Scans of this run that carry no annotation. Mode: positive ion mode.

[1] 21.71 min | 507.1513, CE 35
145.057 12
163.015 100
180.939 18
231.096 30
265.144 53
273.053 15
279.294 17
291.114 29
315.320 15
325.063 98
344.220 22
345.127 29
360.255 25
360.888 13
389.693 11
435.373 21
446.253 17
462.946 11
470.735 16
485.315 14
488.436 51
489.181 83

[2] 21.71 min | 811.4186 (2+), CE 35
666.312 9
666.915 5
680.209 44
680.983 14
722.799 10
728.098 4
736.326 13
736.978 100
788.537 19
794.128 6
802.094 4
1066.432 8
1164.609 9
1165.606 15
1166.576 5
1222.499 6

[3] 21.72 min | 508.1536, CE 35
265.113 8
282.910 6
292.022 13
309.202 19
332.023 10
346.152 8
347.051 9
374.048 11
375.230 7
383.964 8
401.335 8
426.860 16
433.135 20
434.132 20
454.289 9
457.344 7
458.851 12
460.420 6
464.369 7
490.199 100
492.002 7
499.022 60

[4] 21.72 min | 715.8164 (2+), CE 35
256.014 22
304.812 30
367.311 27
373.362 22
388.277 30
415.604 60
463.697 37
500.521 23
521.547 30
553.287 32
554.199 42
559.445 42
591.279 57
614.956 28
689.524 24
697.111 100
698.557 30
907.267 30
998.351 27
1087.309 28
1088.603 25
1122.473 24

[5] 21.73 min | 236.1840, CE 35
86.060 100
87.137 63
166.221 16

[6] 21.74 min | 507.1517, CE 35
163.091 100
181.135 10
205.180 8
223.095 10
261.207 9
265.117 18
278.807 10
282.760 11
291.241 10
293.962 9
309.343 15
325.075 51
345.064 21
361.119 8
395.197 10
417.244 13
428.062 10
446.406 14
471.052 11
486.938 26
488.458 35
489.149 88

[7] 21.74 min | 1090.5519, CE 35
412.462 4
1030.432 100
1072.440 9

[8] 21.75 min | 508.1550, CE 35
163.104 16
178.810 11
215.203 24
231.102 19
249.216 13
292.067 12
300.364 11
328.217 14
337.040 12
345.836 26
377.285 13
383.251 12
409.855 28
454.419 16
462.264 23
471.914 29
489.498 60
490.135 100
490.969 51
492.197 12
498.990 35
499.770 11

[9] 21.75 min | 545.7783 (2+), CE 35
253.296 30
271.241 43
383.190 32
384.286 18
396.092 30
404.762 16
433.302 16
472.388 24
491.460 21
497.670 45
501.544 42
525.313 33
527.166 22
533.197 44
534.844 21
571.340 15
589.726 22
642.373 17
655.643 100
736.302 31
751.985 32
808.485 16

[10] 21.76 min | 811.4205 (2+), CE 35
666.562 12
680.399 59
723.101 14
728.126 7
736.832 100
737.533 28
788.538 22
793.940 10
801.973 4
1066.469 7
1164.573 8
1165.549 15
1166.556 7
1222.574 6

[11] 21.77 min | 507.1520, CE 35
163.076 100
181.092 34
265.105 50
282.947 25
294.822 16
325.018 36
338.333 16
344.809 24
357.369 16
376.389 19
387.223 20
392.176 14
398.225 19
426.022 26
431.997 26
446.898 16
461.297 15
470.857 17
486.152 23
488.490 27
489.232 48
491.986 20

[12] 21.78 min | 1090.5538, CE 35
1030.429 100
1072.533 11

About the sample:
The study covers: Solanum lycopersicum, Solanum peruvianum, Solanum pennellii, Solanum galapagense
Mass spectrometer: LTQ-FT (Thermo Fisher Scientific)
Run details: cultivar: LA3858; organism: Solanum peruvianum; tissue: fruit
Dataset: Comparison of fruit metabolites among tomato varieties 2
